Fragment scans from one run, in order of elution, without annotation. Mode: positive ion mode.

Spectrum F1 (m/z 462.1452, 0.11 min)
341.0034	103
341.0243	160
429.0836	263
429.1040	160
445.1049	211
445.1108	474
445.1168	685
445.1227	896
445.1287	577
462.1424	737
462.1485	999

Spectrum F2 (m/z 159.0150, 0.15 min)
54.9936	77
55.9966	74
98.9716	653
98.9744	999
98.9772	656
114.0648	74
159.0116	114

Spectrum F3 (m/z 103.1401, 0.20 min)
58.9862	143
60.0424	143
60.0511	364
60.0851	143
61.0428	143
61.0483	435
61.0538	221
61.0859	143
103.1386	999

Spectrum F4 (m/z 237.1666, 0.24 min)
195.0340	89
195.1209	178
195.9190	178
237.1658	999

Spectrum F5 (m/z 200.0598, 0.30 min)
98.9758	999
98.9800	450
139.9989	250
140.0023	651
158.9920	401
158.9956	299
158.9992	152
159.0294	299
200.0596	201

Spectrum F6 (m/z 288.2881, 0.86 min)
59.0623	49
213.1548	98
229.1417	98
244.0109	98
271.2538	152
271.2584	250
271.2631	602
271.2677	250
288.2885	999

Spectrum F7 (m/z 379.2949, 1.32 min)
59.0611	391
250.0865	109
379.2948	999

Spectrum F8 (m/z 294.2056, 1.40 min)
161.0903	138
179.1058	138
203.1066	271
221.1097	409
221.1202	679
221.1244	679
277.1638	89
277.1755	271
277.1802	271
277.1849	315
277.1920	89
294.2033	999
294.2082	861

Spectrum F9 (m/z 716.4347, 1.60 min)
265.1776	49
623.7178	98
716.4319	999
716.4432	548

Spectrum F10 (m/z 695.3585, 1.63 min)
589.9147	65
633.9280	65
664.2567	33
664.3296	33
664.4206	33
664.7339	33
665.3934	33
672.9627	33
677.2469	33
677.3094	33
678.3173	33
678.4387	33
685.0976	33
686.9590	33
686.9961	33
695.3500	999
695.3611	508

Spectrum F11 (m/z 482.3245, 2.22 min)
184.0671	120
184.0728	197
283.1797	120
465.3638	120
465.3699	158
465.3760	235
482.3218	752
482.3280	999

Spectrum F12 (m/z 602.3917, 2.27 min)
526.3204	57
542.6555	88
542.7937	60
544.3156	327
544.3287	660
544.3353	837
544.3419	839
544.3518	686
544.3617	413
544.6155	31
602.3957	999

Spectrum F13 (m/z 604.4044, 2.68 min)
519.3109	64
542.7979	68
542.8867	68
546.3159	68
546.3323	168
546.3456	999
546.3555	567
546.3654	599
546.3753	132
546.3819	197
594.3025	64
604.4096	525

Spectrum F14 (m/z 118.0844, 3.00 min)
58.0643	91
59.0753	91
72.0822	121
72.0870	59
86.0962	180
86.1014	121
101.1168	91
101.1210	91
101.1281	59
118.0833	999
118.0879	964

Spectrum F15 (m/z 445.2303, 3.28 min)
59.0625	201
59.0668	201
341.0090	98
401.1473	98
429.0692	98
429.0927	98
445.2304	999
445.2364	700

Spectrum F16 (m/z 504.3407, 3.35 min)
58.8953	46
59.0646	46
403.0166	46
424.3929	46
445.2685	92
482.3658	92
504.3384	999

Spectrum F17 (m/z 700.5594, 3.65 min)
585.4376	58
683.5263	58
700.5529	999
700.5641	735

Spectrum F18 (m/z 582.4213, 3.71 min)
184.0674	103
506.3682	103
524.3583	525
524.3680	999
524.3745	633
524.3809	525
524.3939	211
525.3747	103
582.4271	366

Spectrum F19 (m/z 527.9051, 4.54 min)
133.0882	44
177.1088	89
483.9124	89
510.8864	89
519.3876	182
519.4005	226
527.9004	906
527.9102	999

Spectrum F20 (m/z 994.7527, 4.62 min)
568.3754	37
932.6006	37
932.7042	37
932.9847	37
933.3732	37
933.5933	37
994.7429	580
994.7518	999
994.7607	650

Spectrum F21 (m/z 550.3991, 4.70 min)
119.0909	109
177.1125	217
541.3956	217
541.9119	554
550.3944	999

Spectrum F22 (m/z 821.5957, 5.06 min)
537.1960	49
648.8421	49
695.3428	49
728.1685	49
759.6975	49
759.8922	49
760.2740	49
761.3067	49
761.8916	49
821.5861	999
821.5942	645
821.6024	699

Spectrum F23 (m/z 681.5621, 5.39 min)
681.4236	92
681.4642	236
681.4827	615
681.4937	666
681.5011	999
681.5085	620
681.5233	389
681.5343	194
681.5453	624
681.5565	721
681.5712	721
681.5859	328
681.5933	282
681.9659	143
681.9918	143
682.0102	143

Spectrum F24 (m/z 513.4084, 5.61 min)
59.0592	54
71.0866	54
409.8851	54
511.8652	54
513.4103	999

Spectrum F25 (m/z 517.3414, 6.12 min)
59.0623	54
363.1697	109
419.2339	168
419.2484	168
475.2863	223
475.3016	554
475.3109	223
517.3357	999
517.3453	445

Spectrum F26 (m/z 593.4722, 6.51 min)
59.0602	44
584.9194	88
593.4658	999
593.4727	776
593.4796	959

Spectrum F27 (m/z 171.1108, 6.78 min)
55.0543	322
72.0439	644
72.0499	644
89.0686	999
89.0712	999
92.0466	644
153.0905	644

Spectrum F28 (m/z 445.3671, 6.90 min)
59.0613	402
59.0689	304
185.1157	402
428.3730	402
428.3905	402
429.0897	304
445.3616	999
445.3705	402

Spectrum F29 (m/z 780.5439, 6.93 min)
184.0711	33
654.0605	33
656.8132	33
657.9326	33
677.3136	33
692.8008	33
692.8640	33
695.7866	33
696.0400	33
778.1311	67
780.5331	999
780.5450	521
780.5529	725

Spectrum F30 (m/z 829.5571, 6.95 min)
184.0653	50
769.0135	50
769.7228	50
829.5590	999

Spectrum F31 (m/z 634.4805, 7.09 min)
59.0656	51
299.1954	51
311.2231	51
315.2265	51
445.3681	51
486.3535	51
510.8271	51
514.8362	51
545.9734	51
572.7985	51
572.8391	51
574.2366	51
576.8194	51
589.9029	51
590.0607	51
590.2118	51
590.7920	51
590.9122	51
608.4468	103
634.4745	474
634.4817	999

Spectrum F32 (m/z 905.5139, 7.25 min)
904.5720	56
905.4604	164
905.4731	305
905.4816	413
905.4987	999
905.5157	670
905.5284	419
905.5369	252
905.5497	246
905.5667	109
905.6517	53
905.6730	135
905.6857	109
905.6985	225
905.7155	135
905.7240	170

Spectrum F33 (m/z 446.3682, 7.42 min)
59.0657	51
418.3730	103
428.3589	160
429.2395	103
446.3646	737
446.3735	999

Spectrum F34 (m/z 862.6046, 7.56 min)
804.5203	243
804.5364	740
804.5444	780
804.5524	454
804.5604	494
804.5684	366
804.5845	247
862.5954	999
862.6078	577

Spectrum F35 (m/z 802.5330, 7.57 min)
234.9640	107
524.6887	107
697.5245	215
740.5166	215
802.5307	999
802.5427	655

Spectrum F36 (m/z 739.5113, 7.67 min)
680.4545	133
702.5381	133
702.5493	107
702.5643	160
723.5408	52
739.5064	696
739.5179	999

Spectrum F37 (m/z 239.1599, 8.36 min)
89.0608	241
133.0805	241
133.0854	855
177.1111	241
179.0267	241
197.0872	373
197.9848	120
207.1763	120
211.1466	120
221.1120	120
222.1553	120
239.1602	999

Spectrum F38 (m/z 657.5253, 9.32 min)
337.2674	78
338.2749	159
360.2678	120
362.2819	78
622.4766	78
640.4843	78
657.5163	680
657.5236	999
657.5308	719

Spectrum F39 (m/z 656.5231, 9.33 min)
177.1112	31
337.2594	64
337.2672	127
337.2724	206
359.2599	48
621.4753	79
639.4721	95
639.4864	110
639.5043	95
656.5161	599
656.5270	999

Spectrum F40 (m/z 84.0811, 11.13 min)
67.0593	47
84.0801	621
84.0827	999

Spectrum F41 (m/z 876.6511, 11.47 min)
786.5768	184
787.5599	139
787.6035	273
789.5992	139
818.5728	228
818.5808	278
818.5930	694
818.6091	694
818.6253	461
876.6420	856
876.6503	999
876.6588	905

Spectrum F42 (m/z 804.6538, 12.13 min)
746.5762	433
746.5878	562
746.6032	816
746.6110	999
746.6226	512
804.6527	841
804.6647	982

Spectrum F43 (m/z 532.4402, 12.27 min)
143.0173	146
329.2043	146
329.2095	146
347.2384	75
515.3092	75
515.4054	704
515.4150	999
515.4214	743
515.4503	75
532.4352	579
532.4482	654

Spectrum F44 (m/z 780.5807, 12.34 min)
337.8144	31
639.5535	96
771.5930	62
780.5751	487
780.5870	999

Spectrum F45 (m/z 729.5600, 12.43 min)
59.0656	51
463.2966	51
588.5355	102
624.0096	51
645.2869	51
669.8503	51
729.5599	999

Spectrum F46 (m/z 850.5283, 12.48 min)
790.4624	304
790.4863	803
790.5101	999
790.5180	597
850.5196	803

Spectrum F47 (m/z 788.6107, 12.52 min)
752.5375	83
752.5608	110
788.6064	889
788.6183	999

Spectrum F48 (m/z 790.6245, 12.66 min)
790.4836	221
790.5115	221
790.5234	356
790.5392	221
790.5512	135
790.5631	404
790.5710	999
790.5909	682
790.6028	778
790.6227	500
790.6426	308
790.6584	178

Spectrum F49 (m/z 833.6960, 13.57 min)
178.1239	43
821.6514	133
833.6871	861
833.6953	999
833.7035	771

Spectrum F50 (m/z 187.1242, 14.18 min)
88.0211	174
104.9938	85
127.9526	85
127.9622	85
128.0885	85
145.0882	85
169.9643	132
169.9679	174
187.1261	999

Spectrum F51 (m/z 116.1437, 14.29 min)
74.0996	120
116.1446	999

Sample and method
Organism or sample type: Homo sapiens
Preparation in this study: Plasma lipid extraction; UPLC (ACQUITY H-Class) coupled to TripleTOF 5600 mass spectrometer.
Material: plasma
Clinical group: healthy control
Title: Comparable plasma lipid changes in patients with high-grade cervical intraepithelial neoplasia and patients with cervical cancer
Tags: Cervical cancer, Lipid metabolism
